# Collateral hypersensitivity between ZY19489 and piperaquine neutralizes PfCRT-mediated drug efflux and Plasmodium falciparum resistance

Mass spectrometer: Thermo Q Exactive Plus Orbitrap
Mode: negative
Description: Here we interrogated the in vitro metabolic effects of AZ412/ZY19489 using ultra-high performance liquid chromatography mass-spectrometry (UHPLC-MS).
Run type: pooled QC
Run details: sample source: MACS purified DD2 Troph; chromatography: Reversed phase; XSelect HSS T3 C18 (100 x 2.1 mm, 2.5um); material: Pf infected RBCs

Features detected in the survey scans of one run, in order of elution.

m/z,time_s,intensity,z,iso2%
551.334,1123,1.6e5,1,-
541.387,1123,1.2e5,-,-
581.418,1123,1.2e5,-,-
313.120,1123,7.8e4,-,-
476.226,1123,7.6e4,-,-
475.230,1123,7.2e4,-,-
343.132,1123,2.9e5,1,35
348.201,1123,2.7e5,-,-
534.308,1123,2.2e5,1,-
428.314,1123,1.4e5,-,-
431.223,1123,1.1e5,-,-
567.402,1123,8.8e4,-,-
373.220,1123,6.9e4,-,-
425.339,1125,3.3e5,1,-
457.402,1125,2.7e5,1,-
415.355,1125,1.9e5,1,-
267.161,1125,1.9e5,-,-
374.217,1125,1.5e5,-,-
294.244,1125,1.0e5,-,-
331.225,1125,9.5e4,-,-
410.219,1125,7.2e4,-,-
298.275,1125,5.3e5,-,-
352.214,1125,3.6e5,1,-
295.240,1125,1.2e5,-,-
326.162,1125,1.2e5,-,-
401.339,1126,2.4e5,1,-
354.193,1127,3.7e5,1,-
321.182,1127,1.6e5,-,-
332.164,1127,1.1e5,-,-
368.172,1127,8.8e4,-,-
469.366,1128,3.5e5,-,-
337.287,1128,2.5e5,1,-
342.193,1128,2.5e5,-,-
344.208,1128,1.6e5,-,-
311.206,1128,1.5e5,-,-
254.213,1128,1.2e5,-,-
319.216,1128,8.3e4,-,-
266.104,1128,8.1e4,-,-
305.159,1128,7.4e4,-,-
510.364,1128,7.7e4,-,-
363.193,1128,6.9e4,-,-
493.366,1128,6.9e4,-,-
364.196,1128,6.7e4,-,-
396.218,1129,2.1e5,-,-
395.222,1129,1.5e5,-,-
409.344,1129,1.4e5,1,-
277.145,1129,1.2e5,-,-
369.313,1129,1.1e5,-,-
362.181,1129,1.0e5,-,-
470.369,1129,9.7e4,-,-
525.392,1129,8.7e4,-,-
410.234,1129,8.6e4,-,-
255.172,1130,2.3e5,-,-
346.167,1130,1.4e5,-,-
347.205,1130,1.3e5,-,-
404.281,1130,1.1e5,1,-
523.376,1130,1.1e5,-,-
347.211,1130,1.1e5,-,-
339.146,1130,1.1e5,-,-
302.161,1130,9.1e4,-,-
362.198,1131,5.8e5,1,-
267.208,1131,4.4e5,1,-
312.229,1132,8.6e4,-,-
284.151,1132,4.5e5,1,-
428.350,1132,1.9e5,1,-
294.208,1133,2.7e5,1,-
330.193,1133,2.6e5,1,-
327.266,1133,1.8e5,-,-
299.198,1133,1.7e5,-,-
295.156,1133,1.6e5,-,-
356.228,1133,7.1e4,-,-
264.161,1133,2.7e5,1,-
334.167,1133,1.3e5,-,-
269.140,1133,1.2e5,-,-
305.188,1133,9.9e4,-,-
271.175,1133,9.6e4,-,-
335.198,1134,2.4e5,1,-
278.140,1134,2.0e5,-,-
352.286,1134,1.0e5,-,-
337.178,1134,8.7e4,-,-
291.208,1134,7.6e4,-,-
394.976,1135,1.3e5,-,-
310.239,1135,7.0e4,-,-
389.288,1135,6.8e4,-,-
353.050,1135,3.7e5,1,-
291.172,1135,2.1e5,-,-
336.182,1135,2.0e5,-,-
338.271,1135,1.9e5,-,-
343.225,1135,1.3e5,-,-
522.355,1135,1.1e5,-,-
372.203,1135,1.1e5,-,-
411.240,1135,8.1e4,-,-
448.327,1136,7.4e4,-,-
252.161,1136,5.5e5,1,-
325.214,1136,4.0e5,-,-
292.177,1136,3.0e5,-,-
282.148,1136,1.8e5,-,-
325.178,1136,1.7e5,-,-
360.182,1136,1.7e5,-,-
473.324,1136,1.3e5,-,-
354.302,1136,1.3e5,-,-
329.282,1136,1.2e5,-,-
340.177,1136,1.1e5,-,-
434.311,1136,8.9e4,-,-
294.219,1136,8.0e4,-,-
279.161,1136,8.0e4,-,-
358.205,1136,7.2e4,-,-
536.371,1137,2.0e5,1,-
336.219,1137,1.0e5,-,-
344.172,1137,9.6e4,-,-
355.297,1137,9.4e4,-,-
470.324,1137,7.6e4,-,-
309.171,1137,7.5e4,-,-
345.189,1138,6.2e5,1,29
487.340,1138,3.1e5,1,-
481.329,1138,2.6e5,1,-
322.164,1138,2.2e5,-,-
272.151,1138,2.1e5,-,-
539.371,1138,1.6e5,-,-
484.340,1138,1.5e5,-,-
467.313,1138,1.2e5,-,-
553.387,1138,1.2e5,-,-
371.292,1138,1.1e5,-,-
538.387,1138,1.0e5,-,-
329.170,1138,8.5e4,-,-
374.178,1138,7.9e4,-,-
300.182,1138,5.1e5,-,-
537.355,1138,2.6e5,1,-
937.243,1138,2.6e5,1,-
311.206,1138,2.4e5,-,-
523.376,1138,1.9e5,1,-
521.360,1138,1.8e5,-,-
366.193,1138,1.6e5,-,-
357.276,1138,1.6e5,-,-
543.366,1138,1.3e5,-,-
373.141,1138,9.1e4,-,-
386.218,1138,8.6e4,-,-
483.345,1138,8.4e4,-,-
344.193,1138,8.1e4,-,-
551.371,1138,8.0e4,-,-
360.201,1138,8.0e4,-,-
341.209,1139,4.4e5,1,-
280.156,1139,2.8e5,1,-
310.167,1139,2.8e5,-,-
341.986,1139,2.3e5,-,-
277.193,1139,1.4e5,-,-
360.293,1139,1.3e5,-,-
430.204,1139,1.3e5,-,-
416.228,1139,1.1e5,-,-
451.319,1139,1.1e5,-,-
519.345,1139,9.2e4,-,-
359.170,1139,8.9e4,-,-
254.213,1139,8.4e4,-,-
404.300,1139,7.5e4,-,-
268.229,1139,7.5e4,-,-
557.382,1139,6.8e4,-,-
401.215,1139,4.3e5,1,33
580.470,1139,3.4e5,1,-
329.191,1139,2.0e5,-,-
607.397,1139,1.1e5,-,-
498.356,1139,9.0e4,-,-
592.397,1139,8.9e4,-,-
593.382,1140,1.3e5,-,-
636.497,1140,1.2e5,-,-
554.382,1140,8.1e4,-,-
326.217,1140,7.6e4,-,-
384.313,1140,7.1e4,-,-
385.308,1140,5.6e5,1,-
257.187,1140,4.9e5,1,-
392.209,1140,2.3e5,-,-
420.276,1140,1.7e5,-,-
388.271,1140,1.2e5,-,-
314.154,1140,8.3e4,-,-
293.164,1141,2.0e5,-,-
331.180,1141,1.8e5,-,-
566.455,1141,1.6e5,1,-
383.292,1141,1.4e5,-,-
292.156,1141,1.4e5,-,-
429.208,1141,9.2e4,-,-
422.292,1141,8.5e4,-,-
423.287,1141,8.1e4,-,-
540.402,1141,7.1e4,-,-
301.214,1142,5.5e5,1,-
935.227,1142,4.1e5,1,-
441.334,1142,1.4e5,-,-
427.355,1142,1.1e5,-,-
352.250,1142,1.1e5,-,-
342.265,1142,9.7e4,-,-
271.156,1142,8.0e4,-,-
277.169,1142,7.5e4,-,-
356.281,1142,7.3e4,-,-
297.183,1142,7.3e4,-,-
346.180,1142,7.1e4,-,-
596.429,1142,6.9e4,-,-
453.371,1142,6.7e5,1,-
359.256,1142,6.7e5,-,-
370.224,1142,4.4e5,1,-
395.292,1142,3.8e5,1,-
308.187,1142,3.7e5,1,-
318.905,1142,3.7e5,-,-
